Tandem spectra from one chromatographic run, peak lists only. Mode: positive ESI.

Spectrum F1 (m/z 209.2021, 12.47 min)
mz 113.0603 abund 4; mz 135.0220 abund 8; mz 137.1785 abund 2; mz 138.1790 abund 4; mz 139.1826 abund 25; mz 149.1553 abund 29; mz 151.1068 abund 14; mz 152.1130 abund 39; mz 153.1844 abund 6; mz 163.2137 abund 9; mz 167.1942 abund 33; mz 177.1439 abund 3; mz 181.1593 abund 5; mz 182.1613 abund 34; mz 191.0931 abund 100; mz 192.2133 abund 16

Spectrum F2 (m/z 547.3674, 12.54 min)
mz 184.1454 abund 7; mz 227.1893 abund 7; mz 385.3909 abund 6; mz 415.4424 abund 7; mz 417.2840 abund 15; mz 459.3725 abund 15; mz 462.0188 abund 7; mz 465.2613 abund 7; mz 471.3809 abund 6; mz 473.4593 abund 9; mz 487.2191 abund 20; mz 489.1670 abund 23; mz 501.1425 abund 6; mz 503.2679 abund 10; mz 511.2908 abund 8; mz 529.3506 abund 100; mz 530.4059 abund 94; mz 538.2485 abund 12

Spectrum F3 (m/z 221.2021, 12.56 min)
mz 109.1253 abund 6; mz 123.0831 abund 5; mz 139.1695 abund 4; mz 159.1491 abund 7; mz 161.1577 abund 15; mz 165.1785 abund 5; mz 175.2025 abund 13; mz 177.1584 abund 9; mz 179.1707 abund 28; mz 180.1805 abund 5; mz 193.2327 abund 13; mz 203.1113 abund 100; mz 204.1741 abund 14

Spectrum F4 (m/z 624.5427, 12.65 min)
mz 133.1078 abund 11; mz 177.2252 abund 9; mz 273.1956 abund 6; mz 283.2214 abund 9; mz 327.2316 abund 57; mz 467.3565 abund 100; mz 525.3862 abund 5; mz 539.1083 abund 6; mz 539.9992 abund 5; mz 561.2805 abund 8; mz 564.3212 abund 15; mz 565.5077 abund 12; mz 567.2115 abund 5; mz 581.0688 abund 5; mz 588.7341 abund 6; mz 606.3758 abund 18; mz 607.5460 abund 39; mz 615.7025 abund 11

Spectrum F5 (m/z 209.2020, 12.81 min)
mz 113.0743 abund 7; mz 123.1430 abund 4; mz 124.1558 abund 11; mz 133.1147 abund 3; mz 135.1237 abund 5; mz 137.1317 abund 3; mz 139.0625 abund 18; mz 149.0037 abund 47; mz 150.0857 abund 2; mz 151.1653 abund 16; mz 163.1286 abund 11; mz 165.1155 abund 6; mz 166.1260 abund 7; mz 167.1611 abund 51; mz 177.0800 abund 4; mz 182.2272 abund 44; mz 191.1117 abund 100; mz 192.2354 abund 17

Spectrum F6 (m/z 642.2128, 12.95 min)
mz 93.9327 abund 5; mz 136.9784 abund 4; mz 149.0452 abund 6; mz 172.1824 abund 5; mz 173.0884 abund 4; mz 223.0652 abund 13; mz 237.0804 abund 48; mz 266.9996 abund 9; mz 281.0530 abund 26; mz 285.0111 abund 20; mz 297.0830 abund 6; mz 299.0630 abund 11; mz 308.7420 abund 5; mz 341.0177 abund 18; mz 355.0711 abund 100; mz 359.0316 abund 11; mz 523.2976 abund 4; mz 532.6462 abund 4

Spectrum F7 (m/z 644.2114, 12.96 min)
mz 223.1148 abund 10; mz 224.2410 abund 2; mz 225.1453 abund 5; mz 355.0502 abund 6; mz 356.1302 abund 3; mz 357.1665 abund 11; mz 371.0085 abund 13; mz 372.1384 abund 11; mz 373.0827 abund 24; mz 445.2057 abund 5; mz 446.2175 abund 4; mz 447.1288 abund 18; mz 579.0464 abund 5; mz 595.0515 abund 100; mz 609.1379 abund 16; mz 627.4971 abund 5

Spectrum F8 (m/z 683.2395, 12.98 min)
mz 355.2134 abund 22; mz 495.2973 abund 23; mz 523.5279 abund 22; mz 551.4668 abund 23; mz 553.3763 abund 30; mz 595.2947 abund 30; mz 598.5631 abund 29; mz 609.4320 abund 35; mz 623.4041 abund 92; mz 625.3800 abund 100; mz 627.3665 abund 77; mz 637.0004 abund 35; mz 639.3071 abund 49; mz 647.5281 abund 27; mz 665.0427 abund 100; mz 665.6809 abund 68; mz 666.6443 abund 30; mz 674.1502 abund 84

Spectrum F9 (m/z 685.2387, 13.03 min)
mz 367.2957 abund 8; mz 381.2445 abund 9; mz 385.2979 abund 9; mz 430.1668 abund 9; mz 439.3520 abund 17; mz 513.2682 abund 9; mz 539.2390 abund 8; mz 555.2518 abund 15; mz 557.5384 abund 12; mz 597.1932 abund 13; mz 600.1251 abund 10; mz 611.3645 abund 13; mz 625.2399 abund 31; mz 627.3314 abund 19; mz 629.6826 abund 8; mz 641.2678 abund 10; mz 667.4566 abund 100; mz 668.5427 abund 63

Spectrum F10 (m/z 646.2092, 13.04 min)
mz 225.1091 abund 7; mz 356.2809 abund 7; mz 357.1469 abund 10; mz 359.0734 abund 10; mz 372.3220 abund 9; mz 373.1765 abund 22; mz 374.1637 abund 16; mz 375.0632 abund 21; mz 449.1791 abund 20; mz 557.8705 abund 8; mz 561.2981 abund 9; mz 581.2579 abund 8; mz 596.3604 abund 11; mz 597.2589 abund 100; mz 611.3322 abund 13; mz 628.3849 abund 22; mz 629.4949 abund 51; mz 637.6521 abund 11

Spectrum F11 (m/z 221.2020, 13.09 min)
mz 125.1469 abund 6; mz 136.1647 abund 10; mz 153.1628 abund 6; mz 163.1595 abund 22; mz 175.1873 abund 17; mz 179.1869 abund 21; mz 193.1564 abund 19; mz 203.1500 abund 100; mz 204.2587 abund 6

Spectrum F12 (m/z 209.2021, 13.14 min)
mz 124.1198 abund 9; mz 138.1732 abund 3; mz 139.1158 abund 17; mz 149.1079 abund 31; mz 151.1242 abund 8; mz 152.1648 abund 36; mz 153.1629 abund 10; mz 163.1603 abund 8; mz 165.1699 abund 3; mz 167.1066 abund 30; mz 173.0819 abund 2; mz 181.1608 abund 5; mz 190.1981 abund 3; mz 191.1894 abund 100

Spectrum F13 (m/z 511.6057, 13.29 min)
mz 209.0760 abund 26; mz 267.2436 abund 18; mz 309.2428 abund 17; mz 323.2975 abund 20; mz 337.1715 abund 28; mz 365.3764 abund 25; mz 381.2569 abund 44; mz 423.3395 abund 25; mz 426.5179 abund 18; mz 451.2088 abund 92; mz 452.3835 abund 36; mz 453.3220 abund 60; mz 465.3054 abund 20; mz 466.8712 abund 20; mz 476.4327 abund 17; mz 493.3792 abund 100; mz 494.4658 abund 52; mz 502.8652 abund 21

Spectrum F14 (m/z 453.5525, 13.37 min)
mz 111.0667 abund 7; mz 153.0777 abund 72; mz 154.0815 abund 2; mz 453.5531 abund 100

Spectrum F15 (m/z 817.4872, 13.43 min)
mz 264.9726 abund 3; mz 282.9821 abund 100; mz 535.4926 abund 30; mz 557.4484 abund 28; mz 575.5150 abund 5; mz 799.4406 abund 3

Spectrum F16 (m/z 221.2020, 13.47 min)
mz 125.0326 abund 4; mz 133.0732 abund 13; mz 137.1253 abund 4; mz 147.1313 abund 9; mz 150.1197 abund 7; mz 159.0881 abund 5; mz 161.1223 abund 21; mz 162.0956 abund 6; mz 165.0878 abund 11; mz 179.1937 abund 18; mz 193.1341 abund 26; mz 203.2223 abund 100; mz 204.2365 abund 11

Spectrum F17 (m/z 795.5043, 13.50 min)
mz 535.6057 abund 23; mz 549.4783 abund 40; mz 551.4345 abund 26; mz 645.3292 abund 20; mz 665.6338 abund 19; mz 693.6470 abund 20; mz 694.9800 abund 33; mz 710.2155 abund 22; mz 711.1729 abund 38; mz 713.0856 abund 27; mz 719.7044 abund 27; mz 727.2488 abund 39; mz 735.3179 abund 43; mz 737.5994 abund 31; mz 751.3190 abund 49; mz 759.3691 abund 22; mz 763.6462 abund 25; mz 777.5995 abund 100

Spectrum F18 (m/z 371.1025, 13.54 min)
mz 149.0455 abund 5; mz 267.0001 abund 47; mz 268.9795 abund 4; mz 281.0523 abund 9; mz 285.0110 abund 100; mz 299.0630 abund 6; mz 339.0400 abund 4; mz 355.0714 abund 76

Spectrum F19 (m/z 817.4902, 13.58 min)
mz 265.0782 abund 2; mz 282.9905 abund 100; mz 535.4890 abund 28; mz 557.4692 abund 25; mz 575.5469 abund 6; mz 757.2921 abund 3; mz 799.4760 abund 5; mz 800.7128 abund 4

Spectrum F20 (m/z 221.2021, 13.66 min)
mz 109.0791 abund 12; mz 113.1171 abund 5; mz 122.1443 abund 4; mz 123.1496 abund 10; mz 125.1657 abund 4; mz 135.0356 abund 5; mz 149.1971 abund 9; mz 159.0538 abund 4; mz 161.0648 abund 21; mz 162.0341 abund 9; mz 163.1667 abund 17; mz 164.9846 abund 18; mz 175.1322 abund 24; mz 176.9943 abund 8; mz 179.0651 abund 16; mz 193.1921 abund 6; mz 203.0784 abund 100; mz 204.1745 abund 5

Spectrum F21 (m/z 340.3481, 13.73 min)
mz 97.1238 abund 3; mz 98.1328 abund 2; mz 111.1474 abund 3; mz 164.1674 abund 2; mz 185.1842 abund 2; mz 199.2198 abund 2; mz 255.2831 abund 4; mz 256.2306 abund 3; mz 269.3258 abund 5; mz 270.3273 abund 3; mz 283.2776 abund 3; mz 303.3328 abund 6; mz 304.3504 abund 33; mz 305.3547 abund 51; mz 322.3327 abund 65; mz 323.3773 abund 100

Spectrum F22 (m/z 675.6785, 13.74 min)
mz 123.1179 abund 2; mz 125.0009 abund 4; mz 163.0619 abund 4; mz 170.0556 abund 3; mz 181.0865 abund 3; mz 184.0741 abund 100; mz 185.0776 abund 27; mz 186.0788 abund 15; mz 237.0802 abund 12; mz 238.0803 abund 7; mz 239.0795 abund 4; mz 281.0523 abund 4; mz 294.0427 abund 3; mz 355.0688 abund 4; mz 356.0704 abund 7; mz 357.0688 abund 7; mz 358.0680 abund 7; mz 615.6785 abund 3

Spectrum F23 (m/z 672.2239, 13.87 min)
mz 149.0455 abund 7; mz 163.0613 abund 27; mz 181.0718 abund 4; mz 221.0853 abund 18; mz 237.0804 abund 100; mz 239.0961 abund 6; mz 253.0745 abund 3; mz 281.0524 abund 20; mz 285.0120 abund 3; mz 299.0630 abund 15; mz 311.0993 abund 22; mz 327.0945 abund 27; mz 355.0713 abund 84; mz 400.9863 abund 6; mz 401.1140 abund 5; mz 415.0387 abund 13; mz 429.0893 abund 4; mz 489.0575 abund 5

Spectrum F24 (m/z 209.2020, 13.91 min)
mz 109.0708 abund 5; mz 113.1273 abund 3; mz 121.1579 abund 2; mz 123.1664 abund 4; mz 124.1457 abund 7; mz 135.1501 abund 10; mz 137.0761 abund 7; mz 149.0861 abund 36; mz 151.1477 abund 16; mz 153.1337 abund 14; mz 163.1684 abund 6; mz 166.1399 abund 4; mz 167.1216 abund 37; mz 177.2272 abund 7; mz 181.2318 abund 8; mz 191.1485 abund 100

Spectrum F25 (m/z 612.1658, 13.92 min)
mz 109.9801 abund 5; mz 147.0663 abund 26; mz 149.0455 abund 100; mz 167.0565 abund 10; mz 221.0855 abund 17; mz 223.0636 abund 10; mz 239.0944 abund 6; mz 258.1565 abund 5; mz 281.0524 abund 19; mz 297.0838 abund 10; mz 299.0615 abund 14; mz 341.0184 abund 11; mz 355.0723 abund 16; mz 357.0689 abund 6; mz 359.0302 abund 13; mz 400.9867 abund 47; mz 418.9967 abund 12; mz 475.0052 abund 79

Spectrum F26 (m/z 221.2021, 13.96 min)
mz 109.0801 abund 6; mz 123.0185 abund 5; mz 125.0971 abund 9; mz 147.1052 abund 5; mz 151.1862 abund 5; mz 159.2059 abund 5; mz 161.0732 abund 18; mz 161.9545 abund 5; mz 163.1552 abund 17; mz 165.2151 abund 11; mz 175.1901 abund 16; mz 177.0317 abund 5; mz 179.2312 abund 17; mz 203.1268 abund 100

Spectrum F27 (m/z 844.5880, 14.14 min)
mz 463.8703 abund 26; mz 582.2950 abund 15; mz 615.4132 abund 19; mz 626.2601 abund 29; mz 644.4944 abund 24; mz 672.2864 abund 23; mz 717.3367 abund 17; mz 724.1614 abund 22; mz 752.5303 abund 15; mz 759.7944 abund 22; mz 784.7487 abund 16; mz 786.4850 abund 24; mz 788.4524 abund 100; mz 800.0875 abund 14; mz 805.3335 abund 20; mz 819.0917 abund 20; mz 823.2685 abund 22; mz 826.3605 abund 57

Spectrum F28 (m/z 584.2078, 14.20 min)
mz 237.1053 abund 17; mz 238.0862 abund 7; mz 239.0778 abund 10; mz 373.1237 abund 4; mz 534.1246 abund 18; mz 535.1730 abund 100

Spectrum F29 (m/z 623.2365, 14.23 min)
mz 169.1140 abund 11; mz 183.1169 abund 15; mz 201.1721 abund 15; mz 211.2493 abund 12; mz 225.2003 abund 12; mz 239.2752 abund 16; mz 293.2464 abund 11; mz 311.3488 abund 14; mz 313.2730 abund 100; mz 321.2620 abund 12; mz 365.2913 abund 11; mz 367.3176 abund 26; mz 535.4253 abund 11; mz 563.2850 abund 24; mz 567.3629 abund 19; mz 576.9929 abund 12; mz 605.4806 abund 26; mz 614.9239 abund 37

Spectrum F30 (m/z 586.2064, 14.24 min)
mz 237.0805 abund 69; mz 238.0810 abund 43; mz 239.0771 abund 100; mz 240.0781 abund 25; mz 241.0738 abund 15; mz 312.0997 abund 3; mz 313.0966 abund 8; mz 314.0969 abund 3; mz 315.0969 abund 3

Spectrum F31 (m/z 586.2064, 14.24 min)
mz 237.0706 abund 8; mz 238.0422 abund 7; mz 239.0470 abund 15; mz 240.0780 abund 4; mz 241.0233 abund 3; mz 313.1963 abund 2; mz 373.1109 abund 3; mz 375.0608 abund 3; mz 535.2484 abund 4; mz 536.3602 abund 24; mz 537.1448 abund 100

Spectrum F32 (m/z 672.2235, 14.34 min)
mz 149.0455 abund 9; mz 163.0613 abund 26; mz 181.0712 abund 4; mz 221.0854 abund 14; mz 237.0804 abund 100; mz 239.0966 abund 4; mz 253.0754 abund 14; mz 281.0524 abund 18; mz 285.0107 abund 8; mz 299.0629 abund 12; mz 311.0995 abund 12; mz 327.0946 abund 43; mz 341.0190 abund 10; mz 355.0713 abund 56; mz 359.0292 abund 8; mz 400.9867 abund 6; mz 415.0381 abund 8; mz 429.0900 abund 6

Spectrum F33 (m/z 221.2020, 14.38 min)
mz 111.0906 abund 6; mz 151.1795 abund 7; mz 161.0519 abund 22; mz 162.1333 abund 4; mz 163.1421 abund 10; mz 165.1299 abund 6; mz 175.1194 abund 32; mz 177.1950 abund 6; mz 179.1524 abund 6; mz 193.2471 abund 11; mz 203.1416 abund 100; mz 204.1212 abund 8

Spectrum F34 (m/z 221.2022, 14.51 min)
mz 125.1185 abund 7; mz 133.0733 abund 5; mz 161.0741 abund 15; mz 162.1704 abund 6; mz 163.0928 abund 17; mz 175.1028 abund 30; mz 177.1923 abund 11; mz 179.1681 abund 6; mz 193.2385 abund 10; mz 203.1443 abund 100; mz 204.1828 abund 16

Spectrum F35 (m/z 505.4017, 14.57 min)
mz 387.1915 abund 10; mz 407.2789 abund 39; mz 417.2938 abund 17; mz 420.5138 abund 10; mz 429.2507 abund 10; mz 445.2346 abund 35; mz 446.0446 abund 10; mz 447.2330 abund 25; mz 449.2827 abund 9; mz 461.3406 abund 12; mz 469.3402 abund 20; mz 470.1944 abund 9; mz 486.7060 abund 8; mz 487.3734 abund 78; mz 488.3069 abund 39; mz 489.1928 abund 11; mz 497.0304 abund 100; mz 499.5447 abund 10

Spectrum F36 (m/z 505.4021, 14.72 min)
mz 297.2729 abund 10; mz 329.2530 abund 8; mz 342.8030 abund 8; mz 375.2870 abund 10; mz 385.1483 abund 11; mz 401.0972 abund 8; mz 417.3994 abund 13; mz 419.8605 abund 10; mz 420.9969 abund 8; mz 431.2362 abund 18; mz 443.4221 abund 13; mz 445.4319 abund 28; mz 447.2032 abund 34; mz 461.3075 abund 7; mz 469.2729 abund 11; mz 487.3026 abund 100; mz 488.2393 abund 40; mz 497.0428 abund 80

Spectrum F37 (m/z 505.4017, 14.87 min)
mz 283.1121 abund 19; mz 299.0237 abund 14; mz 361.0514 abund 15; mz 405.1465 abund 24; mz 417.2392 abund 28; mz 419.2475 abund 21; mz 419.9971 abund 14; mz 421.3310 abund 27; mz 445.1055 abund 31; mz 446.1521 abund 14; mz 447.4019 abund 43; mz 462.2823 abund 24; mz 463.2209 abund 18; mz 469.1113 abund 21; mz 470.3453 abund 18; mz 487.3062 abund 78; mz 488.1689 abund 64; mz 497.0582 abund 100

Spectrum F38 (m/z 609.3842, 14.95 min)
mz 391.0341 abund 15; mz 419.2964 abund 55; mz 475.3132 abund 65; mz 505.1423 abund 14; mz 521.3587 abund 16; mz 535.2458 abund 32; mz 549.2141 abund 87; mz 550.0563 abund 15; mz 551.3250 abund 59; mz 553.1608 abund 22; mz 563.2595 abund 17; mz 564.5200 abund 22; mz 565.2061 abund 37; mz 574.1926 abund 17; mz 579.3163 abund 16; mz 590.7375 abund 47; mz 591.4649 abund 100; mz 592.3561 abund 22

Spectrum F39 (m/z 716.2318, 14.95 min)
mz 149.0454 abund 7; mz 163.0612 abund 3; mz 221.0851 abund 5; mz 223.0647 abund 11; mz 225.0442 abund 5; mz 237.0805 abund 53; mz 267.0001 abund 7; mz 281.0525 abund 19; mz 285.0110 abund 12; mz 297.0840 abund 3; mz 299.0630 abund 13; mz 311.0995 abund 3; mz 341.0193 abund 35; mz 355.0716 abund 100; mz 359.0304 abund 28; mz 371.1030 abund 12; mz 415.0388 abund 3; mz 429.0909 abund 27

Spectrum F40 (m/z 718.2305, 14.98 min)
mz 223.0645 abund 22; mz 237.0804 abund 100; mz 238.0816 abund 21; mz 239.0764 abund 29; mz 281.0518 abund 25; mz 285.0122 abund 25; mz 287.0089 abund 15; mz 299.0619 abund 27; mz 341.0199 abund 36; mz 342.0189 abund 27; mz 343.0178 abund 35; mz 355.0716 abund 91; mz 356.0717 abund 59; mz 357.0692 abund 98; mz 359.0290 abund 32; mz 360.0307 abund 17; mz 361.0298 abund 37; mz 429.0904 abund 16

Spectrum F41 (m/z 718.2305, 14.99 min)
mz 299.0688 abund 6; mz 355.0729 abund 4; mz 357.1699 abund 5; mz 371.0912 abund 8; mz 372.1119 abund 5; mz 373.0775 abund 10; mz 429.1135 abund 16; mz 430.1242 abund 12; mz 431.1135 abund 32; mz 445.0740 abund 11; mz 446.0966 abund 8; mz 447.1550 abund 23; mz 521.1508 abund 6; mz 653.1321 abund 11; mz 667.1847 abund 4; mz 668.4196 abund 20; mz 669.2279 abund 100; mz 683.1810 abund 45

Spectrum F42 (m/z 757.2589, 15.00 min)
mz 311.1350 abund 21; mz 440.9794 abund 22; mz 569.1746 abund 26; mz 607.2137 abund 31; mz 627.2633 abund 25; mz 669.2384 abund 32; mz 671.4698 abund 24; mz 672.3123 abund 46; mz 695.8537 abund 21; mz 697.2509 abund 100; mz 699.2864 abund 20; mz 711.3202 abund 26; mz 713.2750 abund 33; mz 721.3651 abund 47; mz 722.5666 abund 21; mz 723.4329 abund 21; mz 738.6151 abund 29; mz 739.4751 abund 93

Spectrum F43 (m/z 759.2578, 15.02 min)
mz 355.2738 abund 26; mz 477.0519 abund 28; mz 497.3872 abund 25; mz 541.3253 abund 25; mz 571.0924 abund 29; mz 629.4232 abund 50; mz 631.0425 abund 23; mz 643.4459 abund 30; mz 674.3174 abund 34; mz 698.2452 abund 32; mz 699.5560 abund 63; mz 700.4236 abund 23; mz 701.2786 abund 41; mz 715.5024 abund 49; mz 733.6356 abund 23; mz 741.0858 abund 52; mz 741.7457 abund 100; mz 742.6046 abund 34

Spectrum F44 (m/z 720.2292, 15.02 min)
mz 149.0447 abund 14; mz 237.0805 abund 62; mz 238.0816 abund 35; mz 239.0775 abund 41; mz 283.0504 abund 30; mz 285.0097 abund 18; mz 287.0089 abund 22; mz 301.0616 abund 12; mz 341.0175 abund 11; mz 343.0158 abund 39; mz 344.0166 abund 16; mz 355.0717 abund 33; mz 356.0749 abund 35; mz 357.0696 abund 100; mz 358.0706 abund 44; mz 359.0661 abund 37; mz 361.0274 abund 33; mz 363.0254 abund 22

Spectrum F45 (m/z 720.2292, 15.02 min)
mz 299.0757 abund 4; mz 357.1012 abund 6; mz 373.1660 abund 8; mz 374.1768 abund 5; mz 375.1199 abund 5; mz 429.1273 abund 4; mz 430.1523 abund 5; mz 431.1281 abund 17; mz 432.1000 abund 9; mz 433.1753 abund 16; mz 446.1585 abund 5; mz 447.2464 abund 13; mz 448.1891 abund 6; mz 449.1544 abund 10; mz 655.0370 abund 12; mz 669.5416 abund 7; mz 671.0894 abund 100; mz 685.2778 abund 36

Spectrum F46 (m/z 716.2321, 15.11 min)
mz 149.0450 abund 6; mz 163.0613 abund 2; mz 207.0339 abund 2; mz 221.0852 abund 4; mz 223.0645 abund 10; mz 225.0433 abund 4; mz 237.0804 abund 50; mz 267.0005 abund 5; mz 281.0528 abund 16; mz 285.0108 abund 11; mz 297.0840 abund 4; mz 299.0628 abund 15; mz 341.0192 abund 32; mz 355.0713 abund 100; mz 359.0307 abund 23; mz 371.1020 abund 10; mz 415.0332 abund 3; mz 429.0904 abund 24

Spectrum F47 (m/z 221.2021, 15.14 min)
mz 109.1486 abund 9; mz 136.1359 abund 6; mz 151.1790 abund 7; mz 161.1712 abund 39; mz 162.1288 abund 16; mz 163.2043 abund 17; mz 165.1368 abund 8; mz 177.1370 abund 5; mz 179.1133 abund 20; mz 193.2256 abund 10; mz 203.1837 abund 100; mz 204.1877 abund 8

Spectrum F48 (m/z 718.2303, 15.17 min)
mz 184.1382 abund 13; mz 356.0983 abund 6; mz 357.0700 abund 7; mz 371.1291 abund 10; mz 373.1286 abund 12; mz 429.0752 abund 15; mz 430.0957 abund 11; mz 431.0425 abund 45; mz 445.1702 abund 11; mz 446.3434 abund 12; mz 447.1475 abund 33; mz 653.2216 abund 9; mz 659.4736 abund 7; mz 668.5690 abund 34; mz 669.2065 abund 100; mz 683.2475 abund 67; mz 699.5175 abund 9; mz 700.6061 abund 15

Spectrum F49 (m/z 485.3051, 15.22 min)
mz 90.8869 abund 24; mz 123.0426 abund 53; mz 164.9206 abund 36; mz 175.9249 abund 19; mz 181.0844 abund 100; mz 182.8172 abund 22; mz 195.0944 abund 25; mz 204.0729 abund 21; mz 223.0948 abund 26; mz 237.1105 abund 35; mz 256.2642 abund 59; mz 267.1234 abund 34; mz 291.3388 abund 26; mz 295.1510 abund 32; mz 353.1960 abund 44; mz 425.1818 abund 53; mz 443.1903 abund 29

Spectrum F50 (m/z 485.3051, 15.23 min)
mz 181.0611 abund 17; mz 195.0634 abund 18; mz 256.3137 abund 14; mz 295.2369 abund 21; mz 313.2390 abund 23; mz 353.2415 abund 23; mz 355.2083 abund 42; mz 359.2672 abund 25; mz 365.2039 abund 18; mz 369.2779 abund 18; mz 397.2896 abund 23; mz 411.2799 abund 18; mz 425.0911 abund 68; mz 427.2274 abund 39; mz 441.0688 abund 17; mz 467.3181 abund 100; mz 468.3026 abund 50; mz 476.2251 abund 15

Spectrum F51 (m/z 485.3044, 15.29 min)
mz 92.0220 abund 36; mz 123.0418 abund 100; mz 166.1258 abund 42; mz 181.0850 abund 88; mz 193.0172 abund 42; mz 195.0991 abund 67; mz 209.0792 abund 55; mz 239.1292 abund 45; mz 256.2642 abund 67; mz 281.7026 abund 40; mz 291.2422 abund 41; mz 339.1775 abund 45; mz 353.1910 abund 70; mz 411.0731 abund 41

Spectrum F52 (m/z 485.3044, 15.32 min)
mz 195.0942 abund 14; mz 297.1539 abund 14; mz 353.1953 abund 25; mz 355.1885 abund 21; mz 359.2501 abund 13; mz 365.3059 abund 14; mz 367.1651 abund 14; mz 369.0769 abund 13; mz 397.2921 abund 25; mz 411.2169 abund 19; mz 425.2609 abund 54; mz 426.4026 abund 26; mz 427.1640 abund 33; mz 441.2461 abund 12; mz 449.1317 abund 25; mz 466.4268 abund 17; mz 467.2973 abund 100; mz 468.3839 abund 34

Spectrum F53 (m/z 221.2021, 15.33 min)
mz 111.0588 abund 6; mz 113.0848 abund 6; mz 133.1241 abund 5; mz 147.1068 abund 5; mz 159.0662 abund 6; mz 161.0473 abund 12; mz 175.1891 abund 19; mz 177.1805 abund 6; mz 179.2186 abund 12; mz 193.1972 abund 13; mz 203.2359 abund 100; mz 204.0427 abund 9

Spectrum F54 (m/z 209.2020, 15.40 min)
mz 99.0490 abund 3; mz 109.0894 abund 2; mz 113.1173 abund 4; mz 149.0673 abund 52; mz 150.9845 abund 13; mz 153.1622 abund 9; mz 163.2036 abund 6; mz 165.2096 abund 3; mz 166.1507 abund 4; mz 167.1324 abund 41; mz 173.1461 abund 3; mz 177.2191 abund 2; mz 191.1283 abund 100

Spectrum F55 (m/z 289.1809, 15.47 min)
mz 147.1432 abund 7; mz 149.0921 abund 8; mz 175.1916 abund 6; mz 189.1625 abund 6; mz 205.2542 abund 5; mz 215.1611 abund 17; mz 217.2433 abund 6; mz 225.2446 abund 6; mz 227.2116 abund 16; mz 229.1679 abund 17; mz 230.2239 abund 9; mz 231.1451 abund 8; mz 243.2016 abund 11; mz 245.2448 abund 10; mz 261.2268 abund 7; mz 271.1859 abund 100; mz 272.1844 abund 41; mz 273.2613 abund 5

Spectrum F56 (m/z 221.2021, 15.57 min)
mz 150.1822 abund 4; mz 157.0921 abund 5; mz 161.1268 abund 10; mz 163.1801 abund 19; mz 165.1145 abund 9; mz 175.1010 abund 27; mz 185.2254 abund 5; mz 193.0954 abund 14; mz 203.1986 abund 100; mz 204.1057 abund 9

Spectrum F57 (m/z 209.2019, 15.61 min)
mz 111.0932 abund 4; mz 113.1377 abund 2; mz 121.1642 abund 5; mz 135.1344 abund 4; mz 139.1405 abund 20; mz 149.0380 abund 38; mz 151.1536 abund 12; mz 152.1109 abund 29; mz 153.1873 abund 9; mz 163.1723 abund 7; mz 165.1792 abund 2; mz 167.1066 abund 40; mz 191.0618 abund 100; mz 192.2336 abund 22

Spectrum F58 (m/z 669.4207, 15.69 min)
mz 353.1899 abund 21; mz 423.2310 abund 21; mz 539.4051 abund 51; mz 548.5735 abund 24; mz 551.2838 abund 20; mz 567.5452 abund 25; mz 581.3120 abund 25; mz 584.0419 abund 31; mz 584.9322 abund 24; mz 595.4220 abund 21; mz 606.3129 abund 46; mz 607.3798 abund 21; mz 609.3424 abund 67; mz 611.5190 abund 100; mz 613.0853 abund 40; mz 650.7375 abund 38; mz 651.5367 abund 100; mz 652.4339 abund 41

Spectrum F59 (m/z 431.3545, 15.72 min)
mz 163.1252 abund 8; mz 165.1598 abund 59; mz 166.1262 abund 40; mz 167.0641 abund 100; mz 177.1009 abund 7; mz 191.0995 abund 8; mz 205.1195 abund 12; mz 206.1185 abund 12; mz 207.0861 abund 21; mz 221.1676 abund 10; mz 235.2670 abund 9; mz 291.2263 abund 8; mz 305.3101 abund 7; mz 402.3694 abund 12; mz 403.3572 abund 34; mz 412.4120 abund 15; mz 413.3499 abund 73; mz 431.3594 abund 60

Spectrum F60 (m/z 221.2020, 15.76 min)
mz 113.1346 abund 5; mz 136.1370 abund 7; mz 150.1806 abund 5; mz 151.1711 abund 6; mz 163.1598 abund 22; mz 165.0775 abund 10; mz 175.1761 abund 19; mz 193.2260 abund 5; mz 203.1812 abund 100; mz 204.1811 abund 13

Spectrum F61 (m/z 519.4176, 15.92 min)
mz 313.2308 abund 20; mz 387.2975 abund 14; mz 389.3770 abund 21; mz 415.1423 abund 17; mz 431.3489 abund 16; mz 433.0630 abund 13; mz 435.1797 abund 16; mz 443.2661 abund 21; mz 445.1908 abund 31; mz 457.3147 abund 22; mz 459.2848 abund 61; mz 460.1302 abund 14; mz 461.2438 abund 56; mz 473.7105 abund 13; mz 475.1555 abund 19; mz 483.4121 abund 21; mz 501.3499 abund 100; mz 502.3706 abund 42

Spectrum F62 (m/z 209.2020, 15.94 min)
mz 113.0892 abund 10; mz 123.1066 abund 4; mz 125.1278 abund 3; mz 135.1646 abund 7; mz 137.1626 abund 2; mz 139.1503 abund 15; mz 149.0700 abund 37; mz 152.1681 abund 25; mz 153.1681 abund 17; mz 166.1707 abund 4; mz 167.1606 abund 31; mz 182.2097 abund 41; mz 191.1631 abund 100; mz 192.2121 abund 14

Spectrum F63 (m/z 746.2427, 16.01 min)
mz 149.0457 abund 8; mz 163.0613 abund 48; mz 181.0721 abund 9; mz 221.0854 abund 19; mz 225.0441 abund 7; mz 237.0805 abund 100; mz 239.0960 abund 6; mz 253.0755 abund 7; mz 281.0526 abund 14; mz 299.0632 abund 12; mz 311.0994 abund 32; mz 327.0946 abund 19; mz 341.0193 abund 25; mz 355.0715 abund 48; mz 359.0302 abund 19; mz 385.1199 abund 4; mz 400.9865 abund 5; mz 429.0906 abund 50

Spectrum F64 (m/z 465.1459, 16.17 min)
mz 98.8928 abund 5; mz 149.0458 abund 24; mz 151.0428 abund 10; mz 184.1137 abund 5; mz 191.8264 abund 5; mz 229.1391 abund 5; mz 294.8809 abund 6; mz 324.9979 abund 6; mz 341.0158 abund 5; mz 342.0201 abund 32; mz 343.0176 abund 44; mz 344.0175 abund 100; mz 360.0300 abund 19; mz 361.0272 abund 35; mz 362.0282 abund 82; mz 404.3232 abund 13; mz 423.1468 abund 5; mz 432.0901 abund 41

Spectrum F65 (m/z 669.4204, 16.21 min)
mz 209.1676 abund 3; mz 295.2669 abund 4; mz 297.2315 abund 3; mz 309.1909 abund 5; mz 369.1376 abund 3; mz 439.2287 abund 3; mz 481.1931 abund 4; mz 537.1199 abund 7; mz 539.2737 abund 4; mz 555.1998 abund 3; mz 565.3250 abund 3; mz 579.1563 abund 3; mz 581.0973 abund 3; mz 607.1255 abund 3; mz 609.2499 abund 10; mz 611.3420 abund 100; mz 625.1933 abund 3; mz 651.4641 abund 8

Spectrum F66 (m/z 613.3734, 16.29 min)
mz 444.1831 abund 8; mz 445.1860 abund 10; mz 499.2425 abund 5; mz 500.2461 abund 48; mz 501.2492 abund 100; mz 556.3090 abund 5; mz 557.3117 abund 28; mz 613.3755 abund 2

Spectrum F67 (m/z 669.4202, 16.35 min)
mz 268.9764 abund 8; mz 355.3792 abund 8; mz 365.4149 abund 7; mz 423.1967 abund 8; mz 451.2311 abund 7; mz 455.1223 abund 9; mz 467.2491 abund 7; mz 495.3226 abund 7; mz 523.5124 abund 10; mz 581.4417 abund 7; mz 588.0274 abund 8; mz 609.2340 abund 10; mz 611.5224 abund 100; mz 613.2735 abund 10; mz 625.2918 abund 11; mz 637.2310 abund 6; mz 642.8734 abund 8; mz 651.6437 abund 11

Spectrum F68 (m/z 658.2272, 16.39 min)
mz 163.0614 abund 7; mz 237.0805 abund 100; mz 238.0811 abund 31; mz 239.0772 abund 41; mz 311.0997 abund 5; mz 312.1005 abund 3; mz 313.0972 abund 4

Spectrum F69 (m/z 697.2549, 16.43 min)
mz 311.2333 abund 22; mz 333.2513 abund 19; mz 341.1993 abund 14; mz 423.3482 abund 15; mz 429.1768 abund 24; mz 469.3175 abund 20; mz 477.1898 abund 22; mz 537.1273 abund 17; mz 609.4121 abund 26; mz 612.2576 abund 20; mz 623.2812 abund 61; mz 634.3720 abund 14; mz 637.2519 abund 50; mz 638.1934 abund 29; mz 639.3439 abund 15; mz 653.0453 abund 19; mz 679.3683 abund 100; mz 680.5569 abund 28

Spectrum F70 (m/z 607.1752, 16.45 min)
mz 147.0664 abund 3; mz 149.0456 abund 19; mz 163.0613 abund 100; mz 181.0719 abund 19; mz 207.0334 abund 5; mz 221.0854 abund 9; mz 225.0441 abund 17; mz 237.0805 abund 61; mz 241.0388 abund 4; mz 281.0526 abund 29; mz 297.0470 abund 4; mz 299.0631 abund 22; mz 311.0995 abund 23; mz 341.0192 abund 5; mz 355.0713 abund 4; mz 359.0302 abund 5; mz 385.1191 abund 4; mz 415.0384 abund 3

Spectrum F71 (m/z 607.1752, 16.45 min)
mz 133.1090 abund 5; mz 149.0232 abund 6; mz 163.0367 abund 77; mz 180.9683 abund 6; mz 207.1070 abund 3; mz 223.0598 abund 2; mz 237.0694 abund 100; mz 281.1008 abund 3; mz 311.0795 abund 81; mz 355.1854 abund 4; mz 385.0873 abund 86; mz 429.0881 abund 4; mz 503.1255 abund 3; mz 551.4492 abund 6

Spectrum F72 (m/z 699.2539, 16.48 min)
mz 281.1554 abund 29; mz 295.8777 abund 23; mz 395.2847 abund 19; mz 555.1613 abund 19; mz 562.4371 abund 24; mz 569.4542 abund 40; mz 596.3754 abund 32; mz 601.2870 abund 30; mz 614.1696 abund 54; mz 625.3340 abund 35; mz 639.4666 abund 41; mz 640.6133 abund 100; mz 641.3297 abund 27; mz 641.9423 abund 20; mz 654.8616 abund 61; mz 680.7637 abund 50; mz 681.6545 abund 63; mz 682.4108 abund 19

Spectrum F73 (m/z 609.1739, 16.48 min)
mz 149.0457 abund 22; mz 163.0614 abund 100; mz 164.0608 abund 14; mz 165.0576 abund 21; mz 181.0719 abund 24; mz 221.0852 abund 7; mz 225.0439 abund 17; mz 227.0403 abund 7; mz 237.0805 abund 49; mz 238.0813 abund 13; mz 239.0772 abund 20; mz 281.0525 abund 17; mz 282.0526 abund 7; mz 283.0497 abund 13; mz 299.0644 abund 11; mz 301.0609 abund 11; mz 311.0995 abund 12; mz 313.0972 abund 11

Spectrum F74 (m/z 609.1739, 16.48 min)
mz 133.1003 abund 6; mz 148.9689 abund 10; mz 163.0419 abund 100; mz 164.1211 abund 18; mz 165.0630 abund 21; mz 181.1543 abund 7; mz 237.0799 abund 98; mz 238.0560 abund 31; mz 239.0577 abund 53; mz 311.1021 abund 55; mz 312.1385 abund 26; mz 313.1461 abund 53; mz 385.0828 abund 36; mz 386.1373 abund 29; mz 387.1056 abund 81; mz 431.0161 abund 7; mz 552.3477 abund 5; mz 591.4486 abund 9

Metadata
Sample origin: Homo sapiens
Instrument: LTQ Velos ETD
Preparation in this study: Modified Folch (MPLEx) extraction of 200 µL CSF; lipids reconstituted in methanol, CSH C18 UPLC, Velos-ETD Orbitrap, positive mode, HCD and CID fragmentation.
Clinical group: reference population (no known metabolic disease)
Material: cerebrospinal fluid
Method: lipidomics LC-MS/MS positive mode
Dataset: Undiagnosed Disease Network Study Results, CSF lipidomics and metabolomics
